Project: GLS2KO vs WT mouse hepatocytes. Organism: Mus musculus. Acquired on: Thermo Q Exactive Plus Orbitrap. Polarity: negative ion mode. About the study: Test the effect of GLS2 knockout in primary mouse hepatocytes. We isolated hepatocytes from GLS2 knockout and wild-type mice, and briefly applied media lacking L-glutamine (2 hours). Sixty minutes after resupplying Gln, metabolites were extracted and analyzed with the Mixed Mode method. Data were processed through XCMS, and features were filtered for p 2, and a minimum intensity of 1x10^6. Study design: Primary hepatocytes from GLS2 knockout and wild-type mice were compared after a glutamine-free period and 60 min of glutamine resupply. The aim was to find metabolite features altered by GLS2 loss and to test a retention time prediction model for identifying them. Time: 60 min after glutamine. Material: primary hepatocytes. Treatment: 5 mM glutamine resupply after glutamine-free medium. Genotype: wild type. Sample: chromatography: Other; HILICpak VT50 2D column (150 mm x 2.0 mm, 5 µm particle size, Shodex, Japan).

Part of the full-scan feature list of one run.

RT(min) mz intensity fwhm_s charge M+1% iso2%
0.04 473.8662 8.9e4 81 - - -
0.06 175.0806 6.3e4 13 - - -
0.07 127.0522 7.2e4 5 - - -
0.09 126.7587 3.3e5 9 - - -
0.10 126.9248 7.2e4 6 - - -
0.10 99.0496 5.7e4 4 - - -
0.16 126.9254 6.1e4 12 - - -
0.22 127.0521 1.0e5 8 - - -
0.28 126.8848 8.4e4 7 - - -
0.30 426.6943 8.3e4 81 - - -
0.30 126.9256 6.3e4 6 - - -
0.33 126.8584 5.5e4 9 - - -
0.34 127.6022 5.4e4 7 - - -
0.36 126.2134 4.4e4 4 - - -
0.39 72.9931 8.4e4 4 - - -
0.39 126.2140 5.2e4 3 - - -
0.44 72.9931 8.8e4 19 - - -
0.47 127.0511 3.2e5 3 - - -
0.47 126.7585 2.5e5 3 - - -
0.47 126.8578 5.2e4 8 - - -
0.50 126.9515 5.5e4 7 - - -
0.51 127.0518 1.5e5 7 - - -
0.51 126.7596 1.4e5 4 - - -
0.53 126.9260 5.8e4 7 - - -
0.53 126.8581 5.3e4 14 - - -
0.54 127.0509 2.6e5 5 - - -
0.54 126.9246 5.8e4 6 - - -
0.62 126.8846 7.6e4 12 - - -
0.62 126.9519 5.4e4 11 - - -
0.63 126.9248 7.1e4 5 - - -
0.67 127.0517 2.1e5 3 - - -
0.69 126.8582 6.1e4 11 - - -
0.74 126.8847 6.7e4 6 - - -
0.74 126.9247 5.8e4 5 - - -
0.77 72.9931 7.8e4 14 - - -
0.79 126.8851 8.9e4 5 - - -
0.79 126.9255 6.3e4 4 - - -
0.79 126.9518 6.1e4 15 - - -
0.80 126.7598 1.2e5 5 - - -
0.83 126.2137 5.7e4 5 - - -
0.83 127.6012 4.5e4 6 - - -
0.84 127.6020 5.9e4 8 - - -
0.90 248.8434 3.3e5 81 - - -
0.94 98.8484 4.6e4 8 - - -
0.97 126.7600 1.1e5 5 - - -
0.97 99.0496 4.5e4 13 - - -
1.00 126.9518 5.8e4 18 - - -
1.02 126.8845 6.8e4 10 - - -
1.02 211.8827 5.1e4 81 - - -
1.09 126.8580 6.0e4 12 - - -
1.11 126.8852 6.5e4 7 - - -
1.14 126.9247 6.7e4 8 - - -
1.21 91.0037 1.9e5 28 - - -
1.21 92.0255 1.3e5 31 - - -
1.21 76.0121 1.0e5 11 - - -
1.21 72.9931 9.7e4 17 - - -
1.21 142.0509 6.1e4 89 - - -
1.25 126.8851 8.2e4 8 - - -
1.25 112.0517 7.0e4 81 1 4 -
1.27 323.9718 1.6e5 81 - - -
1.27 356.8972 1.5e5 81 - - -
1.27 341.9226 1.4e5 81 - - -
1.27 224.9032 1.3e5 81 - - -
1.28 316.7395 1.4e5 81 - - -
1.28 126.9251 9.0e4 10 - - -
1.28 318.7377 6.4e4 81 - - -
1.28 126.2135 6.2e4 5 - - -
1.28 127.6022 6.2e4 4 - - -
1.35 215.8378 1.6e5 94 - - -
1.35 217.8360 6.2e4 94 - - -
1.35 126.2146 6.1e4 7 - - -
1.37 126.5565 1.4e5 5 - - -
1.37 99.0496 1.1e5 10 - - -
1.37 98.8484 1.0e5 5 - - -
1.37 127.2543 9.3e4 3 - - -
1.37 420.2510 5.7e4 7 - - -
1.38 100.9532 7.4e4 15 - - -
1.38 121.0295 6.2e4 3 - - -
1.38 127.6005 5.8e4 7 - - -
1.40 190.8848 1.7e5 12 - - -
1.40 100.9609 5.5e4 11 - - -
1.41 165.0193 2.8e5 10 - - -
1.41 127.0520 2.7e5 8 - - -
1.41 826.5653 2.3e5 8 1 47 14
1.41 161.0455 6.3e4 8 - - -
1.44 824.5490 5.8e4 6 1 55 -
1.45 160.0616 3.0e5 10 - - -
1.45 119.0351 2.0e5 11 1 7 -
1.45 69.0095 1.5e5 9 - - -
1.45 800.5499 5.8e4 7 1 46 -
1.47 72.9931 2.6e5 11 - - -
1.47 144.0666 2.0e5 95 - - -
1.47 126.8579 1.5e5 5 - - -
1.47 131.0349 6.8e4 8 - - -
1.47 126.8891 5.9e4 4 - - -
1.47 126.8749 5.1e4 7 - - -
1.47 126.9202 5.0e4 7 - - -
1.47 340.2498 4.6e4 5 - - -
1.47 202.0723 4.5e4 10 - - -
1.48 126.9515 1.2e5 4 - - -
1.50 127.2544 6.4e4 8 - - -
1.51 371.9333 2.5e5 3 - - -
1.51 126.8851 9.9e4 5 - - -
1.53 126.9248 9.5e4 4 - - -
1.53 762.5159 5.1e4 3 - - -
1.54 568.3653 2.3e5 4 1 24 -
1.54 452.2802 2.0e5 3 - - -
1.54 564.3340 1.7e5 4 1 26 -
1.54 360.7155 1.1e5 5 - - -
1.54 362.7153 1.0e5 5 - - -
1.54 229.1197 1.0e5 4 - - -
1.54 242.9901 1.0e5 3 - - -
1.54 126.9521 8.2e4 4 - - -
1.54 158.0823 8.2e4 75 - - -
1.54 186.0773 8.2e4 4 - - -
1.54 524.2798 8.1e4 3 - - -
1.54 188.0930 7.1e4 12 - - -
1.54 96.9602 5.7e4 4 - - -
1.54 214.1088 5.3e4 4 - - -
1.54 311.1695 5.3e4 4 - - -
1.54 145.0507 4.9e4 22 - - -
1.54 566.3494 4.7e4 3 - - -
1.54 612.3350 4.5e4 4 - - -
1.54 147.0665 4.4e4 4 - - -
1.54 211.1090 4.4e4 4 - - -
1.56 210.8666 1.2e5 4 - - -
1.56 187.1090 1.1e5 4 - - -
1.56 242.0649 5.7e4 4 - - -
1.56 228.9943 5.6e4 4 - - -
1.56 74.0248 4.7e4 4 - - -
1.59 366.8687 2.1e5 4 - - -
1.59 668.7698 1.8e5 4 - - -
1.59 434.8560 1.6e5 4 - - -
1.59 502.8427 1.3e5 3 - - -
1.59 198.9454 9.4e4 4 - - -
1.59 214.9194 4.8e4 4 - - -
1.60 636.8225 3.2e5 4 - - -
1.60 704.8114 1.9e5 4 - - -
1.60 113.1093 1.7e5 4 - - -
1.60 772.8001 1.2e5 4 - - -
1.60 788.7733 1.2e5 4 - - -
1.60 570.8314 8.8e4 4 - - -
1.60 113.1091 8.6e4 12 - - -
1.60 856.7621 7.9e4 4 - - -
1.60 638.8198 4.8e4 4 - - -
1.62 840.7890 6.9e4 4 - - -
1.62 908.7747 5.0e4 4 - - -
1.63 688.8372 3.4e5 4 1 10 14
1.63 756.8260 3.3e5 4 1 18 7
1.63 824.8118 2.1e5 4 1 16 14
1.63 892.8007 1.5e5 4 - - -
1.63 782.8324 1.1e5 3 1 25 -
1.63 816.8250 9.7e4 4 2 50 -
1.63 748.8394 8.0e4 5 1 37 -
1.63 850.8203 7.9e4 4 2 64 -
1.63 884.8150 7.7e4 4 - - -
1.63 714.8432 7.3e4 3 - - -
1.63 918.8064 6.5e4 4 - - -
1.63 113.2792 4.3e4 7 - - -
1.65 876.8269 2.4e5 9 - - -
1.65 774.8456 1.2e5 4 1 26 -
1.65 706.8568 1.2e5 8 - - -
1.65 249.3616 1.0e5 7 - - -
1.65 248.5588 9.4e4 5 - - -
1.65 317.5246 6.2e4 12 - - -
1.65 316.3713 6.1e4 5 - - -
1.65 181.2218 5.6e4 11 - - -
1.65 180.7241 5.2e4 5 - - -
1.66 318.9524 2.2e5 12 1 9 -
1.66 766.8590 2.1e5 9 1 21 -
1.66 800.8516 2.0e5 11 1 20 -
1.66 758.8720 1.6e5 9 - - -
1.66 454.9275 1.5e5 10 1 5 -
1.66 834.8443 1.5e5 10 - - -
1.66 698.8695 1.4e5 9 1 20 -
1.66 657.8907 1.2e5 11 - - -
1.66 944.8156 1.2e5 9 - - -
1.66 690.8832 1.1e5 10 - - -
1.66 522.9144 1.1e5 11 - - -
1.66 84.9908 1.0e5 16 - - -
1.66 868.8396 1.0e5 11 - - -
1.66 113.0252 8.4e4 6 - - -
1.66 902.8336 8.0e4 8 1 23 -
1.66 910.8205 7.7e4 9 - - -
1.66 801.3535 5.4e4 10 2 75 -
1.66 733.3644 5.3e4 8 2 88 -
1.66 894.8465 5.2e4 8 - - -
1.66 877.3292 5.1e4 4 - - -
1.66 861.8562 5.0e4 10 1 22 -
1.66 869.3418 4.8e4 7 - - -
1.67 835.3463 4.8e4 8 1 40 -
1.71 112.9465 8.8e4 13 - - -
1.72 860.8533 3.0e5 11 - - -
1.72 826.8578 1.1e5 10 - - -
1.72 936.8256 8.6e4 7 - - -
1.72 112.0517 7.3e4 7 - - -
1.72 664.8743 5.7e4 9 - - -
1.73 521.9135 2.7e5 11 - - -
1.73 732.8631 2.3e5 9 - - -
1.73 928.8391 1.5e5 11 - - -
1.73 112.9688 1.0e5 12 - - -
1.73 112.9460 6.3e4 5 - - -
1.73 725.3779 5.7e4 9 - - -
1.73 658.8920 5.2e4 10 - - -
1.73 130.0872 5.1e4 35 - - -
1.73 759.3735 4.9e4 9 - - -
1.75 75.0088 2.6e5 9 - - -
1.75 112.8636 2.0e5 6 - - -
1.76 113.0027 7.6e4 5 - - -
1.76 113.5711 4.9e4 8 - - -
1.76 116.0718 4.5e4 45 - - -
1.76 112.4045 4.5e4 6 - - -
1.79 113.0031 5.7e4 4 - - -
1.82 112.9460 4.9e4 9 - - -
1.84 113.0250 5.0e4 10 - - -
1.90 112.8628 3.2e5 4 - - -
1.90 113.1092 8.4e4 8 - - -
1.90 126.7588 7.0e4 5 - - -
1.93 112.8637 5.7e4 4 - - -
1.94 113.0248 4.8e4 12 - - -
1.96 91.0037 1.3e5 7 - - -
1.96 100.9461 6.5e4 9 - - -
1.96 816.8252 5.8e4 9 1 30 -
1.96 706.8564 5.3e4 9 1 22 -
1.96 850.8211 4.5e4 6 1 31 -
1.97 824.8118 1.1e5 12 1 19 15
1.97 892.8001 6.5e4 11 - - -
2.03 552.8575 2.6e5 17 1 12 13
2.03 620.8482 2.2e5 17 1 12 13
2.03 688.8368 1.7e5 11 1 12 14
2.03 756.8254 1.5e5 12 - - -
2.03 127.0520 7.8e4 4 - - -
2.03 482.8163 6.3e4 13 - - -
2.03 550.8029 5.9e4 14 - - -
2.03 538.8809 5.3e4 13 - - -
2.03 248.5592 5.3e4 5 - - -
2.03 772.7987 4.6e4 10 - - -
2.03 568.8332 4.6e4 16 - - -
2.03 602.8180 4.5e4 16 - - -
2.05 484.8708 3.3e5 17 1 8 12
2.05 262.8798 3.0e5 12 1 2 -
2.05 416.8837 2.2e5 15 1 8 14
2.05 398.8553 1.9e5 13 1 5 -
2.05 330.8677 1.8e5 12 1 5 -
2.05 348.8963 1.7e5 16 - - -
2.05 113.1091 1.5e5 5 - - -
2.05 466.8426 1.3e5 14 1 6 -
2.05 278.9711 8.6e4 16 1 6 -
2.05 470.8944 8.2e4 11 - - -
2.05 534.8293 8.0e4 14 - - -
2.05 102.9569 7.7e4 16 - - -
2.05 280.9084 7.3e4 16 - - -
2.05 112.9691 7.2e4 6 - - -
2.05 170.0436 6.8e4 13 - - -
2.05 414.8292 6.6e4 12 - - -
2.05 636.8218 5.2e4 15 - - -
2.05 378.0401 4.9e4 45 1 18 -
2.05 704.8105 4.9e4 12 1 8 -
2.05 618.7938 4.4e4 13 - - -
2.09 346.9589 5.7e4 16 - - -
2.12 327.9068 1.2e5 11 - - -
2.12 292.7733 8.8e4 11 - - -
2.12 278.8539 4.5e4 11 - - -
2.15 142.9962 2.7e5 15 1 3 -
2.15 210.8665 7.4e4 11 - - -
2.16 85.0044 3.0e5 31 - - -
2.16 126.7589 3.0e5 12 - - -
2.16 69.0095 2.1e5 12 - - -
2.16 92.0255 1.5e5 34 - - -
2.16 355.9383 1.4e5 4 1 10 -
2.16 187.1090 8.7e4 5 - - -
2.16 112.0518 8.2e4 175 - - -
2.16 388.1559 7.6e4 3 - - -
2.16 83.0252 7.3e4 27 - - -
2.16 142.0510 5.5e4 4 - - -
2.16 113.0248 5.0e4 6 - - -
2.16 74.0248 4.7e4 7 - - -
2.18 228.9942 9.2e4 4 - - -
2.18 135.0452 6.5e4 3 - - -
2.18 132.9918 5.2e4 3 - - -
2.18 540.3300 4.8e4 5 - - -
2.18 113.0026 4.6e4 9 - - -
2.19 149.9946 1.8e5 5 1 5 -
2.19 250.1449 1.2e5 5 1 13 -
2.24 113.1084 3.1e5 4 - - -
2.24 127.0511 2.4e5 4 - - -
2.24 114.9363 1.1e5 28 - - -
2.24 126.7599 7.1e4 6 - - -
2.25 102.0561 9.5e4 27 - - -
2.27 341.9226 1.6e5 30 - - -
2.27 113.1092 7.1e4 5 - - -
2.27 127.0520 6.1e4 6 - - -
2.30 112.9689 4.4e4 4 - - -
2.31 327.2333 1.9e5 9 1 21 4
2.36 121.0296 9.1e4 9 1 7 -
2.36 303.2332 7.7e4 8 1 21 -
2.37 301.2175 4.7e4 8 - - -
2.42 113.1083 2.6e5 4 - - -
2.42 127.0510 2.2e5 4 - - -
2.43 69.0095 1.7e5 20 - - -
2.43 91.0037 1.6e5 53 - - -
2.43 101.0245 8.1e4 63 1 4 -
2.43 279.2330 6.3e4 10 1 20 -
2.48 112.8628 2.2e5 7 - - -
2.48 126.7589 1.5e5 4 - - -
2.55 126.7587 2.0e5 4 - - -
2.57 127.0521 4.3e4 5 - - -
2.58 102.0561 1.1e5 21 1 3 -
2.61 112.8638 5.6e4 13 - - -
2.64 127.0510 2.0e5 13 - - -
2.64 102.0561 1.1e5 13 - - -
2.66 362.7148 1.7e5 63 - - -
2.72 112.8628 2.4e5 8 - - -
2.73 360.7151 1.6e5 62 - - -
2.73 142.9962 1.2e5 38 - - -
2.73 113.1091 1.1e5 4 - - -
2.73 127.0520 6.8e4 4 - - -
2.73 89.0245 5.5e4 38 - - -
2.75 114.9898 2.4e5 61 - - -
2.75 92.0255 1.0e5 64 - - -
2.75 112.9695 4.9e4 4 - - -
2.76 480.3099 5.7e4 12 1 33 -
2.78 113.0023 4.6e4 5 - - -
2.78 112.9687 4.4e4 6 - - -
2.83 112.8630 2.5e5 4 - - -
2.83 113.1084 2.3e5 6 - - -
2.83 127.0511 1.6e5 6 - - -
2.88 114.9362 1.3e5 58 - - -
2.88 690.8831 5.0e4 43 - - -
2.92 102.0561 9.1e4 9 - - -
2.92 84.9908 4.9e4 49 - - -
2.94 452.2788 7.2e4 12 1 24 -
2.98 101.0245 7.1e4 6 - - -
3.01 792.8648 2.3e5 61 - - -
3.01 928.8392 7.7e4 65 - - -
3.01 101.0244 7.5e4 16 - - -
3.03 113.1086 2.0e5 7 - - -
3.03 860.8535 1.3e5 66 1 21 8
3.03 102.0561 1.1e5 7 - - -
3.03 758.8720 8.8e4 36 - - -
3.15 138.0197 7.5e4 10 - - -
3.19 112.8634 9.3e4 8 - - -
3.19 826.8581 7.6e4 46 - - -
3.19 126.7597 7.4e4 5 - - -
3.24 112.8628 1.7e5 4 - - -
3.24 126.7587 1.4e5 4 - - -
3.34 113.1084 2.3e5 4 - - -
3.34 127.0511 2.0e5 3 - - -
3.34 126.7587 1.4e5 4 - - -
3.34 101.0245 7.4e4 11 - - -
3.40 127.0519 1.0e5 7 - - -
3.40 126.7597 8.1e4 5 - - -
3.40 112.8635 7.9e4 4 - - -
3.41 127.0510 2.8e5 8 - - -
3.41 113.1087 2.5e5 4 - - -
3.41 112.8627 1.7e5 4 - - -
3.41 102.0561 1.0e5 4 - - -
3.41 92.0255 9.3e4 12 - - -
3.43 142.9962 1.1e5 13 - - -
3.43 83.0251 7.0e4 72 - - -
3.44 126.7588 2.4e5 6 - - -
3.44 112.8628 2.2e5 5 - - -
3.46 113.1083 1.6e5 9 - - -
3.59 113.1085 1.2e5 3 - - -
3.61 83.0251 7.5e4 9 - - -
3.66 116.9345 6.9e4 21 - - -
3.71 127.0511 2.2e5 4 - - -
3.71 113.1084 1.7e5 4 - - -
3.80 182.9887 2.6e5 31 - - -
3.80 215.8378 1.9e5 100 - - -
3.80 112.8630 1.7e5 3 - - -
3.80 92.0255 1.5e5 39 - - -
3.80 242.0647 1.4e5 61 - - -
3.80 113.1082 1.3e5 14 - - -
3.80 217.8360 7.4e4 97 - - -
3.80 89.0245 7.3e4 66 1 3 -
3.80 126.8848 5.1e4 6 - - -
3.80 102.9569 4.3e4 46 - - -
3.81 127.0519 8.9e4 9 - - -
3.83 127.0512 2.2e5 5 - - -
3.85 126.7590 2.3e5 7 - - -
3.85 112.8631 1.5e5 3 - - -
3.85 113.1093 5.0e4 7 - - -
3.91 126.7592 1.7e5 4 - - -
3.93 127.0510 2.4e5 6 - - -
3.93 113.1086 1.3e5 9 - - -
3.93 112.8637 4.4e4 4 - - -
3.96 248.8433 5.5e4 16 - - -
3.97 126.7586 1.7e5 6 - - -
3.97 83.0251 8.3e4 23 - - -
4.03 182.9886 2.4e5 4 - - -
4.03 217.8361 6.8e4 8 - - -
4.05 126.7590 1.9e5 5 - - -
4.05 112.8629 8.9e4 4 - - -
4.05 113.1083 8.4e4 4 - - -
4.14 127.0510 2.2e5 9 - - -
4.15 126.7589 3.0e5 4 - - -
4.15 112.8630 1.1e5 4 - - -
4.15 113.1083 8.5e4 5 - - -
4.17 242.0648 1.4e5 21 - - -
